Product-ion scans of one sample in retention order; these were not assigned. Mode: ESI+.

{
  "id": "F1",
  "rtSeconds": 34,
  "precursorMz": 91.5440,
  "peakList": [[49.988, 16], [58.998, 3], [60.022, 2], [62.024, 18], [67.022, 2], [67.998, 9], [69.027, 3], [71.029, 100], [72.029, 1], [77.008, 1], [77.994, 3], [80.034, 93], [81.034, 1], [82.014, 9], [86.009, 2], [89.040, 15]]
}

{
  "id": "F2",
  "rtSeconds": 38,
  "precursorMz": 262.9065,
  "peakList": [[62.982, 18], [80.948, 17], [82.945, 9], [84.081, 4], [112.896, 6], [124.938, 7], [142.949, 46], [164.930, 100], [196.870, 9], [203.053, 24]]
}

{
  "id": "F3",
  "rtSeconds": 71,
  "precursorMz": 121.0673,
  "peakList": [[51.023, 6], [56.965, 6], [61.040, 100], [65.038, 48], [77.038, 9], [79.053, 7], [88.023, 6], [92.049, 57], [93.054, 5], [95.048, 7], [97.028, 4], [103.054, 8], [105.045, 8], [106.065, 15], [107.073, 98], [108.075, 9]]
}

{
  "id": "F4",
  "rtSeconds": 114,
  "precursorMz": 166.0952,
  "peakList": [[51.023, 2], [56.965, 1], [66.034, 1], [77.039, 12], [79.054, 5], [84.960, 1], [91.054, 10], [93.070, 4], [94.029, 7], [95.013, 5], [95.049, 6], [102.047, 2], [103.054, 38], [104.058, 3], [105.045, 14], [107.049, 4], [119.073, 1], [120.081, 100], [121.084, 9], [131.049, 1], [164.053, 1]]
}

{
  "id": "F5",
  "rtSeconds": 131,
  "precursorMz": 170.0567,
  "peakList": [[53.038, 22], [81.034, 100], [82.037, 10], [84.960, 5], [95.013, 32]]
}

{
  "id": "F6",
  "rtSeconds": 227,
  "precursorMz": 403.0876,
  "peakList": [[105.034, 100], [106.037, 10], [134.060, 10], [147.044, 12], [162.055, 12], [224.029, 35], [227.139, 4], [295.101, 5], [344.069, 5], [346.067, 8], [383.080, 19]]
}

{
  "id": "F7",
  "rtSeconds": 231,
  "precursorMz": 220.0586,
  "peakList": [[51.023, 6], [56.965, 24], [67.981, 7], [77.039, 26], [91.054, 4], [95.049, 13], [105.033, 100], [105.045, 26], [106.037, 6], [174.023, 9], [210.044, 5], [218.012, 5]]
}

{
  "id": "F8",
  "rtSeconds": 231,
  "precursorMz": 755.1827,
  "peakList": [[218.012, 10], [236.024, 8], [254.033, 5], [309.090, 3], [327.102, 5], [345.111, 2], [353.082, 5], [358.058, 2], [371.093, 4], [397.071, 98], [398.074, 19], [399.075, 3], [415.081, 100], [416.085, 17], [417.085, 4], [576.129, 82], [577.132, 24], [578.134, 6]]
}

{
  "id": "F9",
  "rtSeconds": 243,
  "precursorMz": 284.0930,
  "peakList": [[56.050, 3], [56.965, 8], [84.044, 9], [86.097, 5], [91.054, 100], [92.058, 8], [97.991, 10], [99.055, 4], [101.071, 2], [102.055, 4], [116.002, 6], [123.053, 30], [124.007, 5], [130.050, 12], [142.018, 5], [147.078, 3], [151.048, 8], [152.032, 8], [159.042, 4], [160.029, 3], [169.059, 9], [242.079, 4], [259.076, 10], [270.074, 16], [277.087, 5]]
}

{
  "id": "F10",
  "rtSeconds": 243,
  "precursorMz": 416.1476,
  "peakList": [[56.965, 5], [84.044, 36], [91.054, 59], [92.057, 4], [97.992, 16], [101.071, 7], [116.003, 7], [124.008, 8], [129.066, 12], [130.051, 100], [131.054, 6], [136.077, 6], [142.018, 9], [147.077, 11], [192.033, 4], [225.070, 7], [259.075, 21], [260.079, 5], [265.118, 14], [277.086, 13], [284.092, 24], [344.129, 8]]
}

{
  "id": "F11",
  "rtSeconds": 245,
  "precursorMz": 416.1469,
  "peakList": [[83.061, 6], [84.045, 32], [91.054, 51], [92.058, 3], [97.992, 14], [101.071, 5], [116.002, 6], [124.007, 9], [129.066, 9], [130.050, 100], [131.054, 6], [136.075, 9], [142.017, 8], [147.077, 8], [160.029, 4], [185.024, 4], [192.034, 3], [203.034, 4], [218.049, 4], [225.072, 8], [247.106, 3], [248.090, 3], [259.075, 22], [265.118, 12], [277.085, 12], [284.092, 22], [344.129, 8]]
}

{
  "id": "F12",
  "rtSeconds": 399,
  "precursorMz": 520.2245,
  "peakList": [[199.021, 79], [343.188, 29], [344.194, 13], [361.199, 13], [520.224, 100]]
}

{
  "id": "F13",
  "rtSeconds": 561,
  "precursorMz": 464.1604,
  "peakList": [[199.022, 10], [287.126, 54], [288.128, 11], [464.161, 100]]
}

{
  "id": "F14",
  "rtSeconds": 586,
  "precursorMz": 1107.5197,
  "peakList": [[217.032, 4], [331.228, 4], [389.230, 14], [560.307, 7], [561.317, 4], [563.247, 5], [565.262, 100], [566.265, 27], [567.268, 6], [1107.531, 9]]
}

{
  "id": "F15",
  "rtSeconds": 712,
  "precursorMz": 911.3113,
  "peakList": [[251.127, 4], [269.139, 3], [291.121, 37], [292.125, 5], [467.153, 100], [468.157, 20], [469.159, 4], [559.238, 2]]
}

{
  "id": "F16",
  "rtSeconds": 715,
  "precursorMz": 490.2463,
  "peakList": [[157.011, 7], [162.113, 6], [163.000, 13], [199.022, 100], [200.025, 10], [209.118, 6], [217.033, 9], [313.102, 14], [313.213, 47], [314.216, 11], [331.224, 30], [332.228, 7], [490.250, 85]]
}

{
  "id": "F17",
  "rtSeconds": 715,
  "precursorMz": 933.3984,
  "peakList": [[291.120, 29], [292.125, 5], [467.152, 100], [468.157, 20], [469.158, 4]]
}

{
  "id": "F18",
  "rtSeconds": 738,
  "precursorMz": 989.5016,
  "peakList": [[121.102, 7], [159.029, 1], [193.123, 1], [207.139, 1], [255.210, 4], [273.221, 13], [274.226, 2], [301.216, 40], [302.219, 9], [319.227, 100], [320.230, 23], [321.233, 3], [337.237, 1], [477.249, 5], [478.250, 2], [495.259, 9], [496.262, 3], [573.430, 1], [619.436, 13], [620.440, 5], [621.446, 1], [637.446, 44], [638.450, 20], [639.453, 5], [671.289, 2], [813.478, 8], [814.481, 4], [815.483, 1]]
}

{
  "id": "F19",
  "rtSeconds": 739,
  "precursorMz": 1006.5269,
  "peakList": [[121.102, 2], [194.066, 10], [199.021, 6], [255.211, 2], [273.221, 5], [274.225, 1], [301.216, 19], [302.220, 4], [318.243, 1], [319.226, 32], [320.230, 6], [336.253, 9], [337.256, 2], [341.209, 4], [416.316, 2], [477.245, 1], [505.227, 1], [512.285, 100], [513.289, 31], [514.235, 2], [514.290, 7], [514.735, 1], [517.240, 54], [518.244, 6], [637.444, 1], [761.360, 3], [761.863, 2], [1006.535, 3]]
}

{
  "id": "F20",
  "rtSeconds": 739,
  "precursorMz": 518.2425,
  "peakList": [[95.085, 2], [107.086, 3], [109.101, 2], [119.086, 2], [121.066, 5], [121.102, 9], [123.118, 3], [133.102, 5], [135.118, 2], [145.101, 2], [147.117, 2], [159.116, 2], [181.012, 7], [199.021, 100], [200.026, 5], [217.032, 4], [255.211, 3], [273.222, 3], [301.216, 8], [341.209, 59], [342.212, 13], [343.214, 2], [359.220, 11], [360.222, 2], [518.245, 95]]
}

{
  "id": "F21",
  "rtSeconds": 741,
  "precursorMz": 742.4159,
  "peakList": [[61.010, 1], [107.085, 1], [135.117, 2], [153.128, 8], [171.139, 5], [231.141, 76], [232.145, 10], [233.137, 3], [248.168, 100], [249.171, 13], [250.166, 5], [517.241, 2]]
}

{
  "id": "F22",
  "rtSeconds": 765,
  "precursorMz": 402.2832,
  "peakList": [[60.081, 10], [71.086, 5], [81.070, 13], [85.028, 9], [95.086, 16], [107.085, 7], [121.101, 8], [165.129, 9], [225.149, 8], [402.285, 100]]
}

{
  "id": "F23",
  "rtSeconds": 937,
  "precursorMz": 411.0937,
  "peakList": [[411.094, 100]]
}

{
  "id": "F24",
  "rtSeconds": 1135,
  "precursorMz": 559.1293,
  "peakList": [[559.131, 100]]
}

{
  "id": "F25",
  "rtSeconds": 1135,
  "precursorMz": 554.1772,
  "peakList": [[73.047, 59], [74.048, 7], [91.058, 18], [207.032, 20], [223.064, 68], [224.065, 17], [225.043, 24], [225.063, 7], [226.043, 5], [266.999, 16], [281.052, 25], [282.052, 5], [285.009, 25], [286.013, 5], [297.082, 14], [298.085, 5], [299.061, 31], [300.062, 9], [301.057, 7], [355.070, 38], [356.073, 13], [357.067, 8], [371.101, 100], [372.102, 34], [373.099, 27], [374.099, 5]]
}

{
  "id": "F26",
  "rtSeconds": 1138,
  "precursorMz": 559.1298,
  "peakList": [[73.047, 1], [223.063, 1], [224.062, 1], [225.061, 1], [301.058, 1], [357.067, 1], [371.102, 1], [372.107, 1], [373.100, 2], [374.098, 1], [375.103, 1], [559.132, 100]]
}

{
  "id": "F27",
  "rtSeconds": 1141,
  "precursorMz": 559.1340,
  "peakList": [[73.047, 2], [225.062, 1], [373.102, 2], [559.132, 100]]
}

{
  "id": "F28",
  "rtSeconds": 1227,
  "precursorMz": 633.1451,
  "peakList": [[373.100, 2], [633.150, 100]]
}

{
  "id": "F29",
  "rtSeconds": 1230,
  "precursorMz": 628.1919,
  "peakList": [[73.047, 61], [91.058, 12], [149.046, 9], [167.056, 7], [207.033, 8], [223.064, 56], [224.065, 10], [225.044, 12], [225.062, 5], [267.000, 18], [281.051, 21], [285.010, 19], [286.008, 5], [297.082, 14], [299.061, 27], [300.062, 6], [341.017, 8], [355.070, 63], [356.070, 22], [357.067, 12], [359.029, 12], [371.101, 100], [372.101, 32], [373.098, 18], [429.088, 7], [445.119, 29], [446.120, 11], [447.118, 8]]
}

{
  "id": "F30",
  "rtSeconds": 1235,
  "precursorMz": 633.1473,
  "peakList": [[633.151, 100]]
}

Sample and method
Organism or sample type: Homo sapiens
Acquired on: impact II
Preparation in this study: Standard mixture and urine analysed by reversed-phase LC, positive electrospray ionization, Bruker impact II QTOF, data-dependent acquisition; high and low sample amounts, triplicate injections.
Sample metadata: method: reversed-phase, positive mode; dose: High concentration; material: urine
Dataset: MetaboLights MTBLS1572 - GNPS Comparison of Full-Scan, Data-Dependent, and Data-Independent Acquisition Modes in Liquid Chromatography-Mass Spectrometry Based Untargeted Metabolomics.
Tags: GNPS Metabolomics MetaboLights
